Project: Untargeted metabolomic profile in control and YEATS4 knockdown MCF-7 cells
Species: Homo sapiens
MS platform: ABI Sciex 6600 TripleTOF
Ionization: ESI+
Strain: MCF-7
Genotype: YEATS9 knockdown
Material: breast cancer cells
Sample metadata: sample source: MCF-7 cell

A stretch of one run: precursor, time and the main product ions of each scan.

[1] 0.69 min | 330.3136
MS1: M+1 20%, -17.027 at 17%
|Product m/z|RA|
|---|---|
|74.061|100|
|60.048|20|
|282.291|10|
|72.082|5|
|56.048|5|
|71.087|5|
|97.105|4|
|83.086|4|
|107.090|4|
|264.276|4|
|270.282|4|
|300.304|4|
|55.054|3|
|67.055|3|
|81.072|3|
|95.091|3|
|171.154|3|
|294.295|3|
|69.073|2|
|73.033|2|
|102.058|2|
|109.105|2|
|121.105|2|
|252.279|2|

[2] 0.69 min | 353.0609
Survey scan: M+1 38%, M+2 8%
|Product m/z|RA|
|---|---|
|353.058|100|
|271.087|9|
|109.101|3|
|273.106|3|
|69.072|2|
|74.063|2|
|81.073|2|
|93.070|2|
|95.084|2|
|97.105|2|
|55.018|1|
|57.070|1|
|67.053|1|
|94.074|1|
|105.074|1|
|121.106|1|
|123.116|1|
|124.120|1|
|135.118|1|
|138.137|1|
|155.103|1|
|162.142|1|
|224.184|1|
|264.288|1|
|265.266|1|
|282.286|1|
|287.080|1|
|289.101|1|

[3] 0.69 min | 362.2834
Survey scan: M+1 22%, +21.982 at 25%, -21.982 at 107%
|Product m/z|RA|
|---|---|
|81.071|100|
|353.063|81|
|362.286|73|
|79.056|64|
|126.130|62|
|70.067|52|
|67.057|52|
|93.072|45|
|121.103|44|
|94.067|41|
|96.080|39|
|91.055|38|
|58.028|38|
|119.089|37|
|82.067|35|
|142.092|34|
|166.165|33|
|109.104|32|
|182.129|31|
|69.070|31|
|105.074|30|
|344.272|28|
|250.150|27|
|117.071|24|
|107.092|23|
|95.087|21|
|125.063|21|
|131.092|21|

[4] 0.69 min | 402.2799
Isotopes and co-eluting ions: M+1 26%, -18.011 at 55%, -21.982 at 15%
|Product m/z|RA|
|---|---|
|105.071|100|
|107.089|72|
|384.263|71|
|93.072|70|
|79.054|47|
|67.055|45|
|91.056|40|
|81.072|39|
|117.070|33|
|95.085|31|
|110.063|31|
|119.090|24|
|121.106|24|
|122.096|24|
|129.074|24|
|131.091|24|
|136.080|24|
|143.088|24|
|148.082|24|
|183.120|24|
|362.278|24|
|366.258|24|
|74.027|18|
|94.068|18|
|109.108|18|
|132.084|18|
|133.108|18|
|134.104|18|

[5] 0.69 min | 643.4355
|Product m/z|RA|
|---|---|
|616.420|100|
|352.158|10|
|278.122|3|
|180.144|3|
|334.154|3|
|643.441|3|

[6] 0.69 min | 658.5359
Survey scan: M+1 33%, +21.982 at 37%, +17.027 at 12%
|Product m/z|RA|
|---|---|
|658.530|100|
|459.304|81|
|616.431|67|
|133.090|59|
|89.062|33|
|177.122|14|
|221.151|9|
|641.503|9|
|309.203|8|
|640.518|8|
|303.244|7|
|338.285|7|
|360.264|7|
|415.270|7|
|67.054|5|
|93.075|5|
|265.175|5|
|376.266|5|
|643.505|5|
|119.095|3|
|131.070|3|
|145.104|3|
|175.108|3|
|179.152|3|
|201.166|3|
|227.205|3|
|239.166|3|
|244.180|3|

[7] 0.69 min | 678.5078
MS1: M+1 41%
|Product m/z|RA|
|---|---|
|678.507|100|
|661.483|64|
|133.090|41|
|89.062|32|
|177.117|26|
|291.241|18|
|535.334|10|
|247.218|10|
|335.265|9|
|221.143|7|
|131.075|6|
|265.177|6|
|165.094|6|
|273.234|6|
|175.104|6|
|309.203|5|
|87.044|5|
|211.139|4|
|353.229|4|
|71.088|4|
|317.259|3|
|658.537|3|
|45.035|3|
|617.447|3|
|209.124|3|
|85.104|3|
|279.168|3|
|219.129|2|

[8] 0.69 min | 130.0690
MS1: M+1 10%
|Product m/z|RA|
|---|---|
|130.071|100|
|103.057|56|
|77.042|52|
|128.054|9|
|102.051|8|
|53.042|6|
|51.025|5|
|41.041|3|
|74.026|3|
|105.052|3|
|43.018|1|
|45.035|1|
|55.019|1|
|58.997|1|
|65.038|1|
|67.059|1|
|70.066|1|
|72.040|1|
|80.948|1|
|95.864|1|
|101.042|1|

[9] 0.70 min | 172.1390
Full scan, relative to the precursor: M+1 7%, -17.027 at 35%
|Product m/z|RA|
|---|---|
|67.055|100|
|55.054|25|
|109.104|22|
|81.071|17|
|95.087|9|
|59.048|9|
|91.055|6|
|83.086|6|
|69.070|6|
|43.055|5|
|65.040|4|
|77.041|4|
|93.073|4|
|103.060|4|
|155.063|4|
|41.041|3|
|57.036|3|
|70.067|3|
|79.057|3|
|130.074|3|

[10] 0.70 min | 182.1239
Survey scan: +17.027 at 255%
|Product m/z|RA|
|---|---|
|67.055|100|
|91.056|80|
|81.072|48|
|95.085|27|
|119.050|27|
|77.040|20|
|79.057|20|
|84.082|20|
|43.055|14|
|53.040|14|
|55.059|14|
|69.070|14|
|70.064|14|
|93.072|14|
|107.090|14|
|109.108|14|
|123.046|14|
|136.079|14|
|155.074|14|
|41.038|7|
|44.013|7|
|45.035|7|
|53.999|7|
|57.037|7|
|59.049|7|
|60.045|7|
|78.062|7|
|83.090|7|

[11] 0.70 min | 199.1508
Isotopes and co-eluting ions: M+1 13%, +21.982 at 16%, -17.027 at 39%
|Product m/z|RA|
|---|---|
|67.057|100|
|109.104|62|
|81.071|12|
|55.055|7|
|95.088|7|
|83.089|6|
|59.050|5|
|91.056|5|
|43.055|4|
|57.034|4|
|69.072|3|
|85.065|3|
|155.110|3|
|93.072|2|
|71.050|2|
|119.089|2|
|111.081|2|

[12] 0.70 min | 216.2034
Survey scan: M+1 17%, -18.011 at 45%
|Product m/z|RA|
|---|---|
|55.055|100|
|83.087|74|
|69.070|68|
|67.055|38|
|57.071|31|
|81.072|30|
|93.072|30|
|97.103|28|
|95.088|27|
|79.056|25|
|43.054|24|
|109.104|23|
|121.105|19|
|107.089|17|
|41.039|16|
|86.061|12|
|111.081|10|
|100.077|9|
|71.087|8|
|44.013|7|
|91.056|7|
|125.098|6|
|72.083|5|
|163.155|5|
|59.050|4|
|155.112|4|
|114.093|3|
|139.115|3|

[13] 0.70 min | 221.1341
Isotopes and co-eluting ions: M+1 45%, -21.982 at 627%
|Product m/z|RA|
|---|---|
|55.054|100|
|107.051|100|
|158.067|58|
|69.070|48|
|81.072|48|
|83.086|48|
|130.068|48|
|132.051|38|
|59.051|29|
|79.056|29|
|93.073|29|
|95.088|29|
|111.084|29|
|156.182|29|
|41.041|19|
|57.071|19|
|67.053|19|
|71.088|19|
|72.084|19|
|74.026|19|
|86.061|19|
|97.106|19|
|105.065|19|
|109.108|19|
|135.121|19|
|139.115|19|
|157.087|19|
|198.035|19|

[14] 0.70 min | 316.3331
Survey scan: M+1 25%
|Product m/z|RA|
|---|---|
|316.331|100|
|106.088|76|
|69.073|52|
|88.077|29|
|57.070|26|
|86.099|22|
|71.086|22|
|83.089|21|
|81.072|21|
|95.088|19|
|70.064|16|
|109.102|15|
|72.083|14|
|85.103|12|
|123.119|10|
|155.151|9|
|97.102|9|
|55.054|8|
|133.100|8|
|67.057|7|
|141.130|7|
|161.140|6|
|43.054|5|
|79.055|5|
|93.073|5|
|105.073|5|
|107.087|5|
|119.089|5|

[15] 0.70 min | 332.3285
|Product m/z|RA|
|---|---|
|332.330|100|
|88.077|53|
|270.284|49|
|150.119|23|
|71.089|10|
|70.068|8|
|85.102|8|
|316.333|6|
|57.070|6|
|132.103|5|
|314.309|4|
|81.073|2|
|102.098|2|
|106.094|2|
|41.040|2|
|43.056|2|
|45.034|2|
|79.056|2|
|86.096|2|
|95.082|2|
|105.074|2|
|109.105|2|
|114.069|2|
|144.080|2|
|165.128|2|
|193.125|2|
|279.187|2|
|298.323|2|

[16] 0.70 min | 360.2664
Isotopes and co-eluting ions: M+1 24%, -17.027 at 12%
|Product m/z|RA|
|---|---|
|332.328|100|
|105.070|62|
|119.090|47|
|120.085|43|
|91.055|35|
|67.055|32|
|270.291|27|
|79.056|26|
|93.073|26|
|81.072|21|
|95.088|21|
|96.083|21|
|106.067|21|
|121.106|21|
|134.102|21|
|164.115|21|
|58.030|16|
|69.070|16|
|84.084|16|
|88.078|16|
|94.068|16|
|107.089|16|
|117.074|16|
|124.113|16|
|136.117|16|
|145.106|16|
|146.098|16|
|192.138|16|

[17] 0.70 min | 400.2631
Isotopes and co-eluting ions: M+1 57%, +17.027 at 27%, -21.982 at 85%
|Product m/z|RA|
|---|---|
|400.259|100|
|318.246|96|
|67.057|52|
|79.056|36|
|81.072|36|
|95.088|36|
|108.083|36|
|110.063|36|
|117.073|36|
|131.089|36|
|80.048|27|
|91.059|27|
|97.069|27|
|133.105|27|
|136.066|27|
|157.109|27|
|165.083|27|
|382.246|27|
|56.049|18|
|83.089|18|
|85.034|18|
|93.076|18|
|94.070|18|
|96.081|18|
|105.074|18|
|107.092|18|
|109.114|18|
|121.108|18|

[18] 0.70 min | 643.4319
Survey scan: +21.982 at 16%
|Product m/z|RA|
|---|---|
|616.420|100|
|352.166|10|
|278.124|6|
|545.448|4|
|208.178|3|
|334.159|2|
|339.299|2|
|379.164|2|
|380.202|2|
|400.264|2|

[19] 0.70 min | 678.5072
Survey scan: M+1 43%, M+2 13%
|Product m/z|RA|
|---|---|
|678.511|100|
|661.476|70|
|133.089|36|
|177.118|32|
|89.063|31|
|616.427|24|
|291.243|23|
|71.086|14|
|335.268|13|
|247.213|10|
|221.151|10|
|535.324|9|
|131.073|7|
|87.047|7|
|317.261|6|
|175.102|5|
|617.471|5|
|209.122|5|
|45.033|5|
|265.182|5|
|573.432|5|
|85.103|4|
|127.151|4|
|165.098|4|
|211.137|4|
|309.213|4|
|379.298|4|
|191.115|3|

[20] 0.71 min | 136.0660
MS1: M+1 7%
|Product m/z|RA|
|---|---|
|119.040|100|
|136.066|40|
|92.028|18|
|94.042|10|
|109.013|8|
|67.029|6|
|65.015|5|
|91.056|3|
|82.042|2|

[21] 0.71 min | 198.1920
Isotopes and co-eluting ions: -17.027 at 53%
|Product m/z|RA|
|---|---|
|119.040|100|
|136.067|47|
|55.055|21|
|43.055|14|
|67.032|14|
|69.070|14|
|83.090|14|
|92.029|14|
|97.065|14|
|109.013|14|
|44.015|7|
|57.072|7|
|65.013|7|
|70.073|7|
|77.040|7|
|79.059|7|
|82.028|7|
|85.104|7|
|94.044|7|
|95.040|7|
|106.063|7|
|107.080|7|
|108.084|7|
|122.093|7|
|138.040|7|
|179.041|7|
|52.017|6|
|137.040|6|

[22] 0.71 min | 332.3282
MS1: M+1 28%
|Product m/z|RA|
|---|---|
|332.333|100|
|270.284|57|
|88.078|54|
|150.117|20|
|57.070|10|
|70.067|8|
|132.106|8|
|71.086|6|
|85.103|6|
|43.056|4|
|79.056|4|
|83.090|4|
|95.096|4|
|98.983|4|
|102.095|4|
|107.084|4|
|138.998|4|
|173.133|4|
|314.324|4|
|41.038|2|
|58.005|2|
|59.052|2|
|104.049|2|
|105.064|2|
|109.099|2|
|114.063|2|
|121.086|2|
|123.047|2|

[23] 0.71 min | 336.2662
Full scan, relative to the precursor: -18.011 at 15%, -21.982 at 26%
|Product m/z|RA|
|---|---|
|336.262|100|
|332.328|82|
|93.070|61|
|95.089|49|
|83.084|36|
|121.106|36|
|180.143|36|
|291.191|36|
|55.054|24|
|58.032|24|
|67.054|24|
|70.067|24|
|79.059|24|
|81.073|24|
|107.089|24|
|119.087|24|
|124.114|24|
|133.107|24|
|145.079|24|
|147.122|24|
|205.128|24|
|218.168|24|
|236.172|24|
|238.189|24|
|270.291|24|
|278.213|24|
|318.263|24|
|123.120|12|

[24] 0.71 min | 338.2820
|Product m/z|RA|
|---|---|
|338.285|100|
|81.072|35|
|95.087|35|
|70.068|32|
|238.191|27|
|198.155|25|
|107.086|25|
|135.118|23|
|166.163|21|
|83.087|19|
|220.178|19|
|67.058|18|
|93.073|17|
|320.270|17|
|121.103|15|
|97.105|15|
|58.031|13|
|69.072|13|
|79.057|13|
|82.067|13|
|126.130|13|
|154.126|13|
|43.056|11|
|57.071|11|
|71.089|11|
|100.080|11|
|109.102|11|
|180.150|11|

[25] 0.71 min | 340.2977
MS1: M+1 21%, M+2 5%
|Product m/z|RA|
|---|---|
|70.067|100|
|226.191|74|
|140.147|64|
|208.172|54|
|81.071|48|
|168.178|39|
|198.155|33|
|95.088|30|
|67.055|29|
|83.089|26|
|69.072|25|
|180.144|21|
|340.299|18|
|58.030|15|
|55.056|15|
|109.104|14|
|133.103|12|
|84.046|11|
|322.285|10|
|110.098|9|
|97.103|9|
|112.114|8|
|93.073|7|
|254.221|7|
|79.057|6|
|82.063|6|
|107.089|6|
|123.122|6|

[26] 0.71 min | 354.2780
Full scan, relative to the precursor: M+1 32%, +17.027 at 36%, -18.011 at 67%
|Product m/z|RA|
|---|---|
|95.089|100|
|69.072|75|
|81.071|61|
|208.172|56|
|308.259|52|
|83.086|44|
|55.057|35|
|57.070|35|
|67.057|35|
|79.055|35|
|93.073|35|
|109.105|35|
|226.187|35|
|290.263|35|
|336.264|35|
|58.030|26|
|70.066|26|
|98.061|26|
|105.075|26|
|107.090|26|
|133.105|26|
|135.121|26|
|140.150|26|
|145.103|26|
|147.119|26|
|161.140|26|
|168.182|26|
|179.156|26|

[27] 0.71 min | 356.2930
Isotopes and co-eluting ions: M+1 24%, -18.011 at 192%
|Product m/z|RA|
|---|---|
|310.284|100|
|338.275|81|
|95.087|59|
|292.273|55|
|74.024|40|
|262.260|34|
|320.267|33|
|83.089|28|
|69.070|24|
|79.057|24|
|81.073|24|
|97.105|24|
|57.072|20|
|67.057|20|
|133.102|20|
|175.153|20|
|178.124|20|
|280.271|20|
|55.053|15|
|91.057|15|
|93.072|15|
|107.095|15|
|109.101|15|
|114.129|15|
|119.089|15|
|123.122|15|
|128.148|15|
|135.128|15|

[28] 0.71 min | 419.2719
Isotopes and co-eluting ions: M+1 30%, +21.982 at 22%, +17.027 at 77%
|Product m/z|RA|
|---|---|
|155.016|100|
|81.072|39|
|98.986|27|
|149.028|19|
|265.264|15|
|71.087|14|
|95.089|12|
|69.072|11|
|97.103|11|
|109.104|11|
|247.249|11|
|57.072|8|
|83.086|8|
|85.104|8|
|121.106|8|
|135.121|8|
|43.058|6|
|67.060|6|
|111.121|6|
|119.049|6|
|149.141|6|
|338.283|6|
|93.073|4|
|123.128|4|
|125.137|4|
|137.137|4|
|163.149|4|
|191.175|4|

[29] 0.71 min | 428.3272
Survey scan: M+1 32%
|Product m/z|RA|
|---|---|
|291.243|100|
|109.105|80|
|183.143|80|
|71.049|60|
|123.117|60|
|55.057|40|
|57.068|40|
|69.072|40|
|81.074|40|
|83.084|40|
|95.089|40|
|96.092|40|
|97.105|40|
|98.107|40|
|98.989|40|
|107.089|40|
|111.120|40|
|113.102|40|
|121.103|40|
|127.112|40|
|135.125|40|
|137.137|40|
|140.122|40|
|146.032|40|
|155.012|40|
|162.063|40|
|163.151|40|
|246.944|40|

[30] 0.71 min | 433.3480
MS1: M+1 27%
|Product m/z|RA|
|---|---|
|289.225|100|
|271.216|90|
|253.204|28|
|433.351|13|
|69.072|13|
|97.070|10|
|147.121|9|
|283.260|6|
|301.267|5|
|115.077|5|
|73.067|4|
|121.105|4|
|125.101|4|
|133.105|4|
|159.118|4|
|81.069|3|
|107.086|3|
|135.120|3|
|175.117|3|
|109.107|2|
|157.105|2|
|173.142|2|
|185.141|2|
|197.140|2|
|213.176|2|
|273.236|2|

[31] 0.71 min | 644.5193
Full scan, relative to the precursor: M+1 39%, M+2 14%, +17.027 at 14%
|Product m/z|RA|
|---|---|
|617.426|100|
|289.225|30|
|271.209|21|
|627.499|16|
|133.090|15|
|89.061|12|
|459.298|9|
|177.117|8|
|221.151|8|
|433.351|8|
|253.211|6|
|352.168|6|
|353.174|6|
|546.470|6|
|97.073|4|
|117.094|4|
|147.121|4|
|197.136|4|
|213.225|4|
|296.135|4|
|335.152|4|
|340.307|4|
|379.175|4|
|381.208|4|
|399.261|4|
|521.427|4|
|583.484|4|
|616.420|4|

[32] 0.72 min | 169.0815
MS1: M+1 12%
|Product m/z|RA|
|---|---|
|169.081|100|
|96.048|13|
|115.058|12|
|113.030|7|
|81.044|3|
|142.072|3|
|57.072|2|
|65.041|2|
|112.025|2|
|126.041|2|
|41.039|1|
|54.035|1|
|63.023|1|
|67.057|1|
|68.046|1|
|116.047|1|
|144.058|1|
|167.077|1|
|43.015|1|
|55.055|1|
|69.038|1|
|72.046|1|
|78.035|1|
|82.029|1|
|83.053|1|
|85.008|1|
|89.024|1|
|91.067|1|

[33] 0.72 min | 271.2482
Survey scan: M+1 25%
|Product m/z|RA|
|---|---|
|169.081|100|
|254.223|88|
|200.173|70|
|72.044|52|
|198.189|52|
|210.189|52|
|55.057|35|
|56.050|35|
|69.073|35|
|70.068|35|
|74.027|35|
|81.077|35|
|84.079|35|
|93.077|35|
|95.089|35|
|96.051|35|
|97.070|35|
|100.078|35|
|109.101|35|
|121.109|35|
|133.102|35|
|147.123|35|
|236.202|35|
|108.071|18|
|114.092|18|
|115.079|18|
|120.085|18|
|123.103|18|

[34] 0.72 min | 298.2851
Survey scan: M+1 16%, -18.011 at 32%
|Product m/z|RA|
|---|---|
|136.066|100|
|210.197|85|
|67.058|68|
|95.085|68|
|250.261|68|
|298.287|68|
|55.055|51|
|57.070|51|
|62.061|51|
|70.067|51|
|71.087|51|
|81.073|51|
|87.046|51|
|94.070|51|
|271.249|51|
|43.055|34|
|69.079|34|
|80.063|34|
|93.069|34|
|97.106|34|
|105.067|34|
|107.093|34|
|109.107|34|
|119.092|34|
|121.109|34|
|133.105|34|
|134.067|34|
|135.120|34|

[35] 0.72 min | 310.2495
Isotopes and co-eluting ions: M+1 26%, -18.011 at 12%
|Product m/z|RA|
|---|---|
|57.071|100|
|236.135|96|
|107.089|65|
|292.201|62|
|109.105|54|
|149.100|54|
|180.069|54|
|101.062|43|
|121.105|43|
|229.205|43|
|254.151|43|
|264.244|43|
|69.074|32|
|83.086|32|
|95.087|32|
|97.069|32|
|99.084|32|
|105.076|32|
|111.083|32|
|114.056|32|
|178.091|32|
|208.144|32|
|81.077|21|
|84.048|21|
|119.086|21|
|124.083|21|
|130.073|21|
|133.103|21|

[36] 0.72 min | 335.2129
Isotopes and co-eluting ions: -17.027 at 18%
|Product m/z|RA|
|---|---|
|290.192|100|
|318.186|50|
|254.219|12|
|109.104|8|
|164.043|8|
|236.209|8|
|95.089|7|
|138.025|7|
|126.027|7|
|67.057|6|
|108.012|6|
|83.089|4|
|210.191|4|
|69.073|4|
|310.249|4|
|81.071|3|
|97.101|3|
|107.087|3|
|123.119|3|
|124.011|3|
|300.173|3|

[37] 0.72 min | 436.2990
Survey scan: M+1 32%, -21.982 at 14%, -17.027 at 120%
|Product m/z|RA|
|---|---|
|155.012|100|
|376.275|91|
|265.264|59|
|290.185|37|
|95.088|24|
|98.985|21|
|109.105|21|
|318.196|17|
|71.087|13|
|121.106|13|
|123.119|13|
|150.064|13|
|57.034|8|
|81.072|8|
|97.113|8|
|111.117|8|
|135.120|8|
|139.117|8|
|247.264|8|
|254.219|8|
|270.284|8|
|151.154|4|
|153.134|4|
|154.052|4|
|158.159|4|
|161.072|4|
|163.164|4|
|167.146|4|

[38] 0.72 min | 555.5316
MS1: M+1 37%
|Product m/z|RA|
|---|---|
|555.539|100|
|271.244|21|
|537.519|12|
|328.333|9|
|376.272|9|
|60.046|5|
|346.343|5|
|155.012|4|
|229.237|3|
|310.328|3|
|519.494|3|
|67.054|2|
|109.104|2|
|135.120|2|
|210.193|2|
|241.242|2|
|299.290|2|
|309.292|2|
|311.709|2|
|50.026|1|
|69.069|1|
|83.089|1|
|86.933|1|
|119.084|1|
|136.064|1|
|173.026|1|
|180.071|1|
|180.786|1|

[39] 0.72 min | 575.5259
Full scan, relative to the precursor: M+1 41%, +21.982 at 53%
|Product m/z|RA|
|---|---|
|575.531|100|
|555.532|13|
|95.088|7|
|265.257|6|
|97.103|5|
|237.231|5|
|548.338|5|
|81.071|4|
|69.072|4|
|135.122|4|
|109.104|3|
|121.108|3|
|67.057|3|
|71.086|3|
|83.090|3|
|111.120|3|
|123.121|3|
|149.138|3|
|163.155|3|
|247.253|2|
|341.319|2|
|57.072|1|
|79.054|1|
|125.131|1|
|137.135|1|
|139.117|1|
|165.179|1|
|177.169|1|

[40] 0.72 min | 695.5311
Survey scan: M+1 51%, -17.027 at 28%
|Product m/z|RA|
|---|---|
|695.529|100|
|575.534|50|
|201.170|5|
|91.060|4|
|105.073|4|
|143.092|4|
|197.134|4|
|67.054|2|
|79.060|2|
|81.071|2|
|95.087|2|
|107.086|2|
|117.074|2|
|121.068|2|
|133.112|2|
|145.111|2|
|147.121|2|
|157.105|2|
|159.129|2|
|161.142|2|
|171.122|2|
|173.139|2|
|185.136|2|
|199.116|2|
|237.227|2|
|241.205|2|
|265.262|2|
|367.284|2|

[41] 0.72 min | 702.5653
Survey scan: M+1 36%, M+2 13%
|Product m/z|RA|
|---|---|
|695.533|100|
|503.331|87|
|133.089|73|
|177.119|35|
|685.536|30|
|89.061|24|
|459.298|24|
|45.035|18|
|131.072|18|
|221.147|18|
|265.182|18|
|309.198|18|
|315.290|18|
|71.087|12|
|117.093|12|
|346.728|12|
|385.286|12|
|397.250|12|
|416.340|12|
|454.722|12|
|678.493|12|
|201.176|6|
|216.962|6|
|219.122|6|
|239.162|6|
|249.175|6|
|253.166|6|
|267.149|6|

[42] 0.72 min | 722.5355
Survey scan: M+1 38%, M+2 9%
|Product m/z|RA|
|---|---|
|722.532|100|
|705.509|38|
|133.089|14|
|177.119|10|
|291.241|8|
|89.059|8|
|87.046|6|
|579.357|4|
|221.149|4|
|335.268|4|
|71.086|4|
|309.205|4|
|265.177|3|
|175.103|3|
|353.224|2|
|131.072|2|
|273.227|2|
|661.469|2|
|702.563|2|
|85.102|2|
|211.143|2|
|235.141|2|
|247.220|2|
|255.165|2|
|317.259|2|
|423.325|2|
|617.461|2|
|45.035|1|

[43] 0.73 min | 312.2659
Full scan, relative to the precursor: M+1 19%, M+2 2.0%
|Product m/z|RA|
|---|---|
|70.068|100|
|140.148|93|
|198.155|91|
|81.071|53|
|180.145|47|
|84.047|34|
|67.055|26|
|226.189|24|
|55.055|21|
|83.087|19|
|95.088|17|
|106.091|17|
|288.296|17|
|162.133|15|
|82.066|13|
|56.049|13|
|121.106|11|
|58.031|10|
|135.123|10|
|69.073|9|
|123.121|9|
|208.179|9|
|312.262|9|
|57.072|7|
|93.072|7|
|96.083|7|
|98.096|7|
|112.118|7|

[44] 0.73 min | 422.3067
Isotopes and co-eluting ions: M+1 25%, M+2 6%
|Product m/z|RA|
|---|---|
|256.271|100|
|422.305|67|
|261.035|62|
|355.084|22|
|193.061|21|
|149.026|13|
|274.103|10|
|274.285|9|
|273.104|8|
|88.075|5|
|197.065|4|
|102.095|4|
|153.007|4|
|230.259|4|
|86.099|3|
|181.079|3|
|257.108|3|
|377.273|3|
|71.086|2|
|105.073|2|
|109.038|2|
|141.072|2|
|169.063|2|
|223.141|2|
|404.304|2|

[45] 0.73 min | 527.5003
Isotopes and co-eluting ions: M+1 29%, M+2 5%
|Product m/z|RA|
|---|---|
|527.501|100|
|271.249|27|
|509.488|7|
|300.302|6|
|282.291|3|
|60.045|3|
|318.314|2|
|491.474|2|
|210.189|1|
|254.225|1|
|229.233|1|
|228.206|1|

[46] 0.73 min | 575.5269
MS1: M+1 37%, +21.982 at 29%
|Product m/z|RA|
|---|---|
|575.531|100|
|527.501|32|
|271.246|5|
|237.229|4|
|83.087|4|
|97.103|4|
|95.088|4|
|265.262|4|
|81.073|3|
|123.119|3|
|121.103|3|
|135.120|2|
|69.072|2|
|67.055|2|
|509.488|2|
|109.107|2|
|149.138|2|
|111.120|2|
|219.216|1|
|79.055|1|
|300.302|1|
|137.137|1|
|57.070|1|
|247.251|1|
|151.151|1|
|107.087|1|
|282.293|1|

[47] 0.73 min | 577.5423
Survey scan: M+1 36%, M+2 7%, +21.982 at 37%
|Product m/z|RA|
|---|---|
|577.542|100|
|575.527|8|
|95.087|4|
|239.247|3|
|265.262|3|
|83.087|3|
|81.071|2|
|109.102|2|
|71.087|2|
|97.102|2|
|85.103|1|
|69.070|1|
|67.054|1|
|57.071|1|
|123.121|1|
|247.256|1|
|135.120|1|
|111.121|1|
|121.105|1|
|137.138|1|
|149.138|1|
|99.083|1|

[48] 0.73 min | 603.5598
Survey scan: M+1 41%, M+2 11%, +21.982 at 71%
|Product m/z|RA|
|---|---|
|603.564|100|
|577.542|28|
|265.262|7|
|95.088|3|
|121.105|3|
|81.072|2|
|135.118|2|
|97.102|2|
|83.090|2|
|109.102|2|
|247.249|2|
|69.072|2|
|123.121|1|
|67.054|1|
|111.118|1|
|149.139|1|
|93.072|1|
|137.137|1|
|163.151|1|
|165.168|1|

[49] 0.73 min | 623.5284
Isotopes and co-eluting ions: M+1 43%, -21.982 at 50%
|Product m/z|RA|
|---|---|
|603.564|100|
|623.531|76|
|265.262|8|
|337.283|6|
|339.307|6|
|95.088|4|
|121.102|4|
|81.073|3|
|605.416|3|
|109.102|3|
|83.087|3|
|91.053|2|
|239.251|2|
|67.057|2|
|79.056|2|
|131.091|2|
|133.102|2|

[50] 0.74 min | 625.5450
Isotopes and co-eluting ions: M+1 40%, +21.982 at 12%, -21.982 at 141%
|Product m/z|RA|
|---|---|
|625.547|100|
|339.302|34|
|623.531|15|
|95.088|6|
|203.188|5|
|135.120|5|
|109.104|4|
|93.072|4|
|265.260|4|
|269.237|4|
|119.089|4|
|133.105|3|
|393.314|3|
|69.072|2|
|71.085|2|
|81.072|2|
|91.055|2|
|105.073|2|
|107.089|2|
|121.102|2|
|123.122|2|
|67.058|1|
|79.057|1|
|83.089|1|
|97.105|1|
|147.123|1|
|157.109|1|
|163.151|1|

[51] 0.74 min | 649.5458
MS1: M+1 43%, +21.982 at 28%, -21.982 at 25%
|Product m/z|RA|
|---|---|
|649.548|100|
|625.533|27|
|339.299|11|
|265.264|6|
|81.073|4|
|67.058|3|
|91.057|3|
|95.087|3|
|119.086|3|
|135.122|3|
|79.055|2|
|131.092|2|
|201.170|2|
|274.194|2|
|69.074|2|
|71.086|2|
|83.090|2|
|93.072|2|
|105.076|2|
|109.105|2|
|117.073|2|
|121.105|2|
|129.071|2|
|147.121|2|
|171.123|2|
|247.249|2|
|55.053|1|
|173.142|1|
